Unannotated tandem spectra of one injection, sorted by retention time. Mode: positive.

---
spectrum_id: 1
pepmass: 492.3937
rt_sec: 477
MZ: [83.084,89.059,99.118,124.080,133.085,143.108,171.134,175.095,177.120,178.113,199.128,199.169,200.169,227.200,229.145,283.261,297.277,311.294,312.298,325.205,327.202,492.387]
intensity: [0.09,0.10,0.04,0.04,0.10,0.21,0.09,0.04,0.06,0.05,0.05,0.23,0.04,0.13,0.04,0.04,0.12,1.00,0.15,0.04,0.04,0.05]

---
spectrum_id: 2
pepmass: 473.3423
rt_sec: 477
MZ: [89.061,97.099,109.100,123.117,131.069,133.086,143.106,171.138,199.169,201.006,227.202,228.203,267.274,288.721,290.290,311.246,311.295,312.298,313.297,417.313,469.323,471.331]
intensity: [0.40,0.12,0.14,0.19,0.09,0.33,0.10,0.08,0.09,0.08,0.15,0.09,0.13,0.07,0.14,0.11,1.00,0.30,0.07,0.09,0.08,0.13]

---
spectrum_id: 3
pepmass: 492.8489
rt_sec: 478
MZ: [86.105,89.061,95.082,98.980,99.113,133.085,143.105,147.190,165.094,171.139,177.110,221.138,227.205,254.164,303.231,311.248,311.295,312.297,491.340]
intensity: [0.03,0.13,0.04,0.03,0.03,0.04,0.03,0.04,0.03,0.07,0.13,0.08,0.07,0.03,0.03,0.05,1.00,0.17,0.09]

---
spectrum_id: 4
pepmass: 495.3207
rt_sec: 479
MZ: [85.103,89.058,97.064,131.068,133.087,143.107,171.116,177.112,191.188,199.852,231.209,259.251,311.296,312.301,321.738,345.073,347.309,365.771,446.262,473.129,493.350,495.323]
intensity: [0.07,0.17,0.04,0.04,0.06,0.07,0.04,0.13,0.06,0.04,0.04,0.05,0.81,0.13,0.04,0.04,0.05,0.04,0.05,0.05,0.15,1.00]

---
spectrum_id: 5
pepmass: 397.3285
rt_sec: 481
MZ: [109.099,143.091,146.106,187.064,197.143,218.203,229.204,275.269,289.213,295.244,337.303,353.239,357.336,379.271,379.314,395.152,395.332,397.328]
intensity: [0.10,0.11,0.05,0.07,0.07,0.09,0.08,0.08,0.10,0.08,0.09,0.10,0.06,0.12,0.07,0.07,0.08,1.00]

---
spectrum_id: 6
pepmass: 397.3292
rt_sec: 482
MZ: [95.081,107.083,109.101,123.117,137.134,148.116,179.178,213.147,239.151,249.218,255.213,268.222,276.275,283.258,290.298,291.301,353.341,381.301,395.343,395.407,397.328]
intensity: [0.07,0.07,0.12,0.05,0.10,0.07,0.07,0.08,0.08,0.08,0.05,0.07,0.04,0.06,0.08,0.07,0.07,0.06,0.13,0.07,1.00]

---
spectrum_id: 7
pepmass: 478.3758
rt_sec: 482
MZ: [117.048,283.264,284.268,285.277,309.262,311.298,312.293,312.325,417.295,463.393,478.375]
intensity: [0.03,1.00,0.40,0.03,0.03,0.17,0.06,0.03,0.03,0.04,0.15]

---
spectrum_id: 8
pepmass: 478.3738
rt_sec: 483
MZ: [117.055,283.264,284.234,284.268,311.294,312.301,461.340,478.377]
intensity: [0.04,1.00,0.04,0.21,0.26,0.10,0.03,0.07]

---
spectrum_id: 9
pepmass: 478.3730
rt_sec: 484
MZ: [283.263,284.267,311.294,312.256,312.298,478.371]
intensity: [1.00,0.34,0.63,0.03,0.21,0.10]

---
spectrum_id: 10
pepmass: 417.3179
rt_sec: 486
MZ: [81.072,107.082,109.102,118.053,133.081,137.129,153.167,195.129,199.135,215.035,253.056,283.209,283.264,284.097,284.265,300.064,341.358,398.356,415.262,415.303]
intensity: [0.04,0.04,0.12,0.04,0.04,0.03,0.03,0.03,0.04,0.03,0.04,0.06,1.00,0.06,0.41,0.04,0.04,0.04,0.05,0.06]

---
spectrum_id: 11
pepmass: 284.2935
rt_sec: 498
MZ: [81.070,84.087,85.101,107.082,117.944,129.126,130.117,137.134,186.130,224.068,226.885,250.178,266.283,277.902,282.281,284.297]
intensity: [0.04,0.04,0.03,0.05,0.04,0.03,0.04,0.04,0.02,0.05,0.03,0.04,0.03,0.03,0.09,1.00]

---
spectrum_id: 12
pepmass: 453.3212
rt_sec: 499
MZ: [85.027,85.099,98.982,109.099,130.083,138.137,213.096,251.110,279.223,286.276,310.256,320.310,325.145,389.042,413.831,416.199,425.280,436.414,451.219,451.338,453.316]
intensity: [0.04,0.06,0.08,0.04,0.03,0.06,0.06,0.06,0.04,0.05,0.05,0.07,0.08,0.06,0.03,0.05,0.06,0.05,0.04,0.14,1.00]

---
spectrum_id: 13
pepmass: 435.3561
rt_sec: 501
MZ: [95.088,98.984,99.990,116.996,117.035,178.165,183.999,195.206,196.992,199.011,207.137,244.223,282.285,286.175,295.237,308.238,311.292,312.213,417.365,418.372,433.247,433.304]
intensity: [0.06,1.00,0.05,0.15,0.05,0.06,0.06,0.05,0.05,0.05,0.04,0.05,0.04,0.05,0.06,0.05,0.14,0.07,0.12,0.05,0.07,0.13]

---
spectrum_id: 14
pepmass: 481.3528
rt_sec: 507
MZ: [105.071,111.114,126.134,137.136,145.066,157.125,169.081,195.137,199.137,227.196,230.209,311.288,312.256,312.295,313.254,327.306,338.263,403.393,405.117,415.064,479.196,481.351]
intensity: [0.02,0.02,0.02,0.03,0.03,0.02,0.02,0.02,0.04,0.02,0.03,0.04,0.02,0.02,0.03,0.02,0.02,0.03,0.03,0.04,0.03,1.00]

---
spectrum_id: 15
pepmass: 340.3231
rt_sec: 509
MZ: [95.085,97.100,111.119,116.110,123.115,125.133,135.122,139.111,142.117,184.168,193.881,198.184,233.233,240.220,254.280,284.295,298.287,303.306,304.309,321.314,322.319,338.343]
intensity: [0.04,0.08,0.06,0.04,0.05,0.03,0.04,0.06,0.06,0.06,0.04,0.04,0.03,0.03,0.08,0.08,0.03,0.18,0.06,0.24,0.08,1.00]

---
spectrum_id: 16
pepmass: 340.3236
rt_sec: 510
MZ: [81.068,83.085,85.064,86.063,88.078,97.103,107.083,110.107,113.122,114.089,127.144,158.153,226.214,254.292,268.263,273.737,284.293,306.903,321.316,322.320,324.329,338.341]
intensity: [0.06,0.14,0.06,0.12,0.07,0.07,0.06,0.07,0.08,0.07,0.06,0.06,0.09,0.07,0.08,0.06,0.21,0.06,0.26,0.09,0.09,1.00]

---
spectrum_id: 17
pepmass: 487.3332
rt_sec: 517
MZ: [111.114,123.116,187.051,217.194,243.118,245.072,263.085,311.301,319.147,320.144,337.327,375.209,376.210,403.247,406.310,431.200,431.275,432.270,433.285,447.325,485.371,487.337]
intensity: [0.04,0.04,0.08,0.07,0.04,0.09,0.44,0.20,0.48,0.10,0.05,1.00,0.25,0.05,0.05,0.04,0.42,0.21,0.07,0.05,0.15,0.62]

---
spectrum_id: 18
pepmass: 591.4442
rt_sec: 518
MZ: [87.044,109.100,123.120,131.070,133.090,171.139,175.132,227.200,228.201,233.177,310.306,311.294,312.299,339.329,571.474,589.362]
intensity: [0.03,0.03,0.04,0.09,0.04,0.03,0.03,0.10,0.04,0.03,0.04,1.00,0.19,0.04,0.03,0.04]

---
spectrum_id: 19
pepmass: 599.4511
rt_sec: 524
MZ: [341.331,597.436,599.450]
intensity: [0.03,0.52,1.00]

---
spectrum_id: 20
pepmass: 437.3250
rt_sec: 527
MZ: [97.101,98.984,111.118,116.992,123.120,169.124,171.101,182.980,198.964,235.001,255.125,257.198,312.730,319.335,331.330,332.006,353.253,395.250,421.347,435.047,435.294,437.322]
intensity: [0.05,1.00,0.05,0.17,0.04,0.04,0.04,0.06,0.05,0.05,0.04,0.06,0.05,0.05,0.05,0.06,0.05,0.04,0.07,0.04,0.25,0.74]

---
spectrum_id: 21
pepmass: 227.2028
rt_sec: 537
MZ: [94.913,95.087,112.067,124.954,210.158,227.202]
intensity: [0.06,0.09,0.05,0.05,0.04,1.00]

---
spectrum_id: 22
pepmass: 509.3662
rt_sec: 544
MZ: [139.147,140.108,177.090,227.198,228.201,264.275,282.296,285.297,306.285,326.339,351.272,378.334,389.350,392.364,439.375,463.087,465.381,492.379,506.345,506.467,507.280,507.337]
intensity: [0.44,0.24,0.53,1.00,0.60,0.19,0.21,0.20,0.19,0.15,0.27,0.19,0.20,0.19,0.22,0.29,0.18,0.18,0.28,0.19,0.24,0.21]

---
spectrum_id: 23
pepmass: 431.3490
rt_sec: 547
MZ: [96.090,98.984,151.078,159.078,165.090,167.070,175.060,177.098,186.945,191.078,192.083,200.116,253.143,273.166,290.001,317.261,327.208,329.233,416.261,429.287,429.385,431.345]
intensity: [0.07,0.38,0.13,0.08,0.15,0.40,0.07,0.08,0.07,0.11,0.10,0.08,0.09,0.07,0.11,0.09,0.07,0.08,0.08,0.09,0.16,1.00]

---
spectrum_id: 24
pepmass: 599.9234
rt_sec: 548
MZ: [89.063,131.086,165.092,167.079,183.189,186.123,189.157,197.011,204.147,217.156,227.203,255.233,266.282,295.848,298.247,310.293,350.198,359.288,441.300,443.472,597.438,599.923]
intensity: [0.09,0.08,0.08,0.08,0.09,0.09,0.08,0.08,0.10,0.09,0.34,0.60,0.10,0.08,0.09,0.12,0.08,0.08,0.08,0.08,1.00,0.50]

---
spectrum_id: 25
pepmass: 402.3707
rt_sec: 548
MZ: [85.102,87.044,133.090,150.076,151.093,193.932,199.072,227.200,268.297,308.171,316.261,327.222,375.753,400.309,400.379,402.377]
intensity: [0.06,0.05,0.05,0.07,0.11,0.05,0.05,0.04,0.05,0.04,0.03,0.07,0.05,0.05,0.09,1.00]

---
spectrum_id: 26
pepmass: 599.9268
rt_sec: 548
MZ: [87.044,115.073,133.084,176.154,201.852,223.141,227.198,228.205,249.130,255.233,256.234,272.230,284.262,291.220,380.336,554.426,574.330,583.434,597.356,597.433,597.967,599.928]
intensity: [0.34,0.11,0.14,0.11,0.10,0.11,0.39,0.13,0.10,0.87,0.09,0.13,0.10,0.08,0.13,0.10,0.13,0.09,0.13,1.00,0.21,0.33]

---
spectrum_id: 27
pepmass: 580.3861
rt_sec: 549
MZ: [95.085,126.103,137.095,149.087,149.130,193.212,227.200,228.208,255.228,264.276,272.149,279.698,283.260,315.249,327.334,397.328,435.356,461.444,559.499,560.432,578.406,580.391]
intensity: [0.06,0.08,0.08,0.07,0.08,0.08,0.41,0.16,0.28,0.08,0.07,0.06,0.09,0.09,0.19,0.07,0.06,0.07,0.09,0.06,0.14,1.00]

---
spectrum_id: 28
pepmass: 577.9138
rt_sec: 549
MZ: [83.079,89.060,117.091,128.060,175.133,186.130,227.202,243.002,255.233,256.242,263.250,283.263,299.249,340.325,341.333,417.364,487.337,508.551,559.498,575.409,575.932,577.915]
intensity: [0.17,0.23,0.37,0.15,0.19,0.21,0.66,0.17,1.00,0.16,0.16,0.23,0.15,0.17,0.18,0.16,0.15,0.16,0.17,0.40,0.18,0.59]

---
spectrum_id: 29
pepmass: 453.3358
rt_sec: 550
MZ: [85.103,98.987,137.010,159.120,187.038,189.095,197.096,197.223,205.047,213.091,223.114,235.847,237.125,282.262,282.315,450.389,450.490,451.352,453.331]
intensity: [0.07,0.06,0.09,0.06,0.63,0.06,0.06,0.08,0.11,0.05,0.07,0.06,0.07,0.05,0.05,0.14,0.04,0.08,1.00]

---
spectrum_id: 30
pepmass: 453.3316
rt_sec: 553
MZ: [116.064,125.136,157.129,171.136,187.038,188.042,191.104,200.207,200.835,205.050,237.258,241.103,310.313,313.264,436.444,451.358,451.408,451.653,453.338]
intensity: [0.09,0.08,0.09,0.06,0.40,0.12,0.08,0.11,0.05,0.18,0.11,0.08,0.07,0.05,0.07,0.07,0.10,0.05,1.00]

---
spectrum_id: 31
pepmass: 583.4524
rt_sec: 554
MZ: [581.437,583.454]
intensity: [1.00,0.45]

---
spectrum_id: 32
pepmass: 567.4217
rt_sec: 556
MZ: [117.092,145.105,175.132,233.176,281.295,282.280,283.263,283.284,299.301,300.308,309.329,310.310,311.315,327.339,328.340,565.441,565.481,565.567,567.426]
intensity: [0.03,0.04,0.05,0.04,0.10,1.00,0.06,0.10,0.17,0.07,0.19,0.84,0.26,0.08,0.07,0.03,0.06,0.73,0.22]

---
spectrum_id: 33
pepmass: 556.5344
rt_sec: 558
MZ: [171.137,199.171,227.201,228.207,255.232,283.264,556.533]
intensity: [0.11,0.04,1.00,0.08,0.05,0.13,0.05]

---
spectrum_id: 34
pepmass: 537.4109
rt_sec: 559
MZ: [80.971,85.100,97.102,101.096,111.085,115.110,186.124,237.262,264.268,268.263,280.266,281.302,282.276,283.276,287.271,385.108,385.380,417.369,531.331,535.398,535.501,537.414]
intensity: [0.04,0.03,0.03,0.03,0.05,0.03,0.04,0.05,0.03,0.08,0.03,0.03,0.14,0.07,0.04,0.03,0.05,0.04,0.03,0.04,0.05,1.00]

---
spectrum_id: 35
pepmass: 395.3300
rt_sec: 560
MZ: [83.085,95.092,99.115,121.104,135.118,157.098,173.129,177.136,284.313,305.228,312.331,349.145,377.333,378.318,393.161,393.209,395.331]
intensity: [0.04,0.04,0.04,0.04,0.03,0.03,0.02,0.05,0.04,0.02,0.03,0.04,0.03,0.02,0.02,0.10,1.00]

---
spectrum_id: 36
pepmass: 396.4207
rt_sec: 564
MZ: [83.052,83.090,95.048,97.065,109.066,125.135,136.976,161.098,178.127,179.185,200.204,221.223,228.232,229.244,230.153,243.100,243.173,256.220,271.202,299.863,327.264,396.422]
intensity: [0.05,0.06,0.04,0.10,0.05,0.04,0.04,0.04,0.04,0.07,0.08,0.03,0.03,0.05,0.04,0.04,0.04,0.05,0.03,0.04,0.03,1.00]

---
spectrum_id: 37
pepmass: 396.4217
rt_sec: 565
MZ: [97.068,109.064,125.139,126.137,196.125,200.200,211.146,256.262,256.987,396.422]
intensity: [0.05,0.02,0.02,0.03,0.02,0.06,0.01,0.02,0.01,1.00]

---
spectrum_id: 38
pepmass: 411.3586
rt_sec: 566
MZ: [87.040,95.083,109.071,111.114,150.069,151.074,161.061,164.115,171.114,193.164,199.156,231.177,257.194,268.293,285.259,299.238,313.252,409.262,409.289,409.342]
intensity: [0.48,0.43,0.48,0.55,0.48,0.83,0.45,0.50,0.28,0.66,0.64,1.00,0.45,0.38,0.41,0.28,0.53,0.36,0.36,0.43]

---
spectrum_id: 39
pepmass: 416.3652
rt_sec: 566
MZ: [123.081,138.065,145.102,150.066,151.075,152.081,177.093,191.107,192.107,205.117,235.148,387.331,414.387,416.364]
intensity: [0.08,0.04,0.03,0.16,0.92,0.16,0.10,0.25,0.03,0.08,0.03,0.03,0.05,1.00]

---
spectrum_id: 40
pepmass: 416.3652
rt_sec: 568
MZ: [150.067,151.075,152.079,164.083,177.094,191.108,205.124,416.366]
intensity: [0.13,0.74,0.08,0.03,0.04,0.10,0.05,1.00]

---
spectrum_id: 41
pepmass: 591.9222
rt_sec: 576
MZ: [163.113,189.089,227.200,250.970,283.264,284.264,291.214,297.749,309.327,311.256,311.307,312.294,343.180,357.181,378.790,445.381,503.362,580.937,588.569,589.389,589.435,590.367]
intensity: [0.53,0.25,0.55,0.44,1.00,0.25,0.26,0.26,0.28,0.26,0.45,0.25,0.45,0.35,0.55,0.31,0.64,0.51,0.33,0.29,0.40,0.45]

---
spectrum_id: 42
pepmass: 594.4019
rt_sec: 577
MZ: [83.080,87.044,117.093,157.117,163.100,199.207,227.203,254.291,255.793,283.075,310.311,381.761,413.427,431.192,447.874,591.411,591.563,591.916,592.382,592.428,592.472,594.399]
intensity: [0.11,0.13,0.09,0.10,0.09,0.15,0.54,0.10,0.09,0.09,0.20,0.13,0.12,0.09,0.09,0.10,0.09,0.11,0.13,0.13,0.16,1.00]

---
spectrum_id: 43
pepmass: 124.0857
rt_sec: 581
MZ: [83.061,124.087]
intensity: [0.10,1.00]

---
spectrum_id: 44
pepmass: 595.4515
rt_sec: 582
MZ: [87.045,89.061,173.152,177.113,201.091,227.202,243.224,298.075,310.317,311.308,327.338,356.070,416.437,432.374,513.826,582.888,592.468,592.526,592.593,592.922,593.540,595.455]
intensity: [0.05,0.09,0.05,0.05,0.07,0.06,0.05,0.05,0.08,0.06,0.07,0.06,0.05,0.07,0.07,0.08,0.08,0.13,0.08,0.22,0.16,1.00]

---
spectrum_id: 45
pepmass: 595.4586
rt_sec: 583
MZ: [86.102,88.040,97.102,115.083,117.093,167.174,255.233,299.067,299.258,311.296,329.186,332.066,341.191,355.242,392.198,411.105,552.083,578.543,592.552,593.384,593.471,595.460]
intensity: [0.11,0.11,0.08,0.08,0.09,0.08,0.08,0.12,0.09,0.09,0.07,0.09,0.12,0.08,0.07,0.07,0.08,0.08,0.18,0.08,0.12,1.00]

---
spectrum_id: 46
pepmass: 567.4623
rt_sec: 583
MZ: [108.052,124.126,169.054,183.117,207.141,211.142,267.254,268.258,282.280,283.285,285.302,310.309,311.298,328.343,534.653,546.524,552.546,564.385,564.542,565.552,565.588,567.462]
intensity: [0.09,0.11,0.08,0.08,0.08,0.08,0.10,0.11,0.30,0.08,0.09,0.45,0.08,0.09,0.09,0.15,0.21,0.14,0.11,0.22,0.19,1.00]

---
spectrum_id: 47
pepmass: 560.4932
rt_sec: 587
MZ: [88.045,137.129,203.132,227.200,228.194,229.209,255.232,256.231,257.089,264.273,302.303,311.283,355.063,365.138,447.351,469.313,499.500,515.229,515.312,517.324,528.531,558.410]
intensity: [0.22,0.15,0.13,1.00,0.13,0.12,0.69,0.27,0.19,0.13,0.14,0.17,0.17,0.14,0.12,0.11,0.11,0.12,0.28,0.11,0.14,0.18]

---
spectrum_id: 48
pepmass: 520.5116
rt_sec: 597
MZ: [82.066,208.212,226.174,236.231,252.268,254.271,264.270,265.268,267.075,273.018,282.246,282.279,283.283,311.273,411.136,437.281,479.326,495.864,499.338,502.493,517.327,520.513]
intensity: [0.10,0.06,0.06,0.04,0.09,0.05,1.00,0.19,0.04,0.07,0.07,0.19,0.06,0.04,0.04,0.07,0.05,0.06,0.04,0.09,0.08,0.68]

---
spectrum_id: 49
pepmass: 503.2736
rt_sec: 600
MZ: [87.040,210.187,244.082,383.158,406.188,458.270,485.320,501.336]
intensity: [0.57,0.38,0.43,0.46,0.38,1.00,0.48,0.95]

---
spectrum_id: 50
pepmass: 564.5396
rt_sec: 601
MZ: [95.084,138.072,165.168,252.263,263.260,264.267,265.271,272.733,282.288,299.310,310.311,388.331,515.323,527.357,528.521,546.460,546.525,547.528,561.271,561.329,562.295,562.348]
intensity: [0.16,0.12,0.16,0.19,0.14,1.00,0.34,0.16,0.24,0.13,0.13,0.09,0.11,0.10,0.10,0.10,0.52,0.45,0.10,0.74,0.18,0.13]

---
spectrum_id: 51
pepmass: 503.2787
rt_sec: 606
MZ: [109.100,175.139,446.389,457.278,465.502,485.278,500.398,501.341,501.483,503.283]
intensity: [0.06,0.08,0.05,0.11,0.05,0.05,0.09,0.07,0.09,1.00]

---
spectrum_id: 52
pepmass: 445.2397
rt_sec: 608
MZ: [217.138,231.001,283.267,302.955,400.243,414.204,427.307,442.293,442.367,443.111,443.256,443.287,443.336,445.239]
intensity: [0.08,0.07,0.06,0.08,0.17,0.06,0.08,0.09,0.05,0.05,0.07,0.11,0.26,1.00]

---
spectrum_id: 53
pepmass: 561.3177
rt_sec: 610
MZ: [183.067,205.161,264.265,290.064,309.218,309.336,310.312,323.281,445.389,457.250,488.302,516.325,532.435,541.275,547.287,558.925,559.384,561.321]
intensity: [0.07,0.04,0.06,0.08,0.06,0.06,0.05,0.08,0.04,0.07,0.07,0.07,0.05,0.05,0.05,0.04,0.51,1.00]

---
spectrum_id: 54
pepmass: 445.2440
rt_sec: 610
MZ: [131.072,133.105,213.106,263.234,337.178,353.221,399.237,400.244,429.852,442.168,443.260,443.320,445.239]
intensity: [0.05,0.08,0.08,0.06,0.08,0.09,0.17,0.05,0.15,0.05,0.11,0.17,1.00]

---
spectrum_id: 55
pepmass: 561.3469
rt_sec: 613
MZ: [220.996,233.172,282.280,311.299,321.299,375.143,515.312,516.311,558.364,559.394,559.511]
intensity: [0.12,0.10,0.08,0.08,0.18,0.08,0.16,0.11,0.10,1.00,0.30]

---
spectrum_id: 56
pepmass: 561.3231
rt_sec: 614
MZ: [122.081,153.167,183.063,263.238,282.286,285.304,415.370,515.324,559.304,559.381,559.453,561.323]
intensity: [0.10,0.09,0.07,0.05,0.07,0.08,0.09,0.22,0.12,1.00,0.12,0.62]

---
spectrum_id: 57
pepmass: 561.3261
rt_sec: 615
MZ: [124.089,203.134,241.070,411.270,457.277,469.317,477.795,513.372,515.327,516.329,524.362,525.289,558.374,558.511,559.315,559.380,559.523,561.323]
intensity: [0.06,0.10,0.06,0.05,0.05,0.05,0.06,0.05,0.05,0.03,0.04,0.04,0.03,0.05,0.04,0.67,0.06,1.00]

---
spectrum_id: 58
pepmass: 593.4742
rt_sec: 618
MZ: [146.097,198.062,229.210,233.168,239.240,310.307,340.358,385.138,455.066,591.233,593.470]
intensity: [0.07,0.07,0.06,0.05,0.07,0.03,0.03,0.04,0.07,0.05,1.00]

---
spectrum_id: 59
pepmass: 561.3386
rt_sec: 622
MZ: [183.142,246.218,282.283,300.291,310.299,339.323,359.306,411.451,457.277,473.169,515.325,516.307,543.489,545.492,548.545,558.374,559.380,559.513]
intensity: [0.07,0.08,0.07,0.06,0.05,0.08,0.06,0.07,0.07,0.06,0.12,0.04,0.05,0.05,0.07,0.08,1.00,0.22]

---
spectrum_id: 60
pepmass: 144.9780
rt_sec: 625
MZ: [117.960,117.979,119.971,121.929,121.966,123.961,131.962]
intensity: [0.09,0.06,0.08,0.07,1.00,0.05,0.32]

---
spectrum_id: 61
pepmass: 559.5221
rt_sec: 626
MZ: [87.041,88.050,122.100,172.985,179.176,215.134,371.245,502.036,515.313,552.251,556.550,557.365,557.438,557.530,559.521]
intensity: [0.22,0.11,0.19,0.21,0.15,0.13,0.15,0.20,0.10,0.09,0.12,0.15,0.15,0.16,1.00]

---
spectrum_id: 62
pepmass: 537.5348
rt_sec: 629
MZ: [191.180,281.297,282.281,283.283,299.313,489.811,534.546,537.538]
intensity: [0.03,0.18,1.00,0.23,0.16,0.06,0.04,0.84]

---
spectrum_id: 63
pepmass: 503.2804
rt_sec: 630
MZ: [353.242,400.240,457.248,457.286,501.336,503.285]
intensity: [0.07,0.04,0.04,0.09,0.06,1.00]

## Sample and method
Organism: Homo sapiens
MS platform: maXis
Study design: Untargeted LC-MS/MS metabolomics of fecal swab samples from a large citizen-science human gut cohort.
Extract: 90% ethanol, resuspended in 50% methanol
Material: feces
Dataset: AmericanGut3K dataset
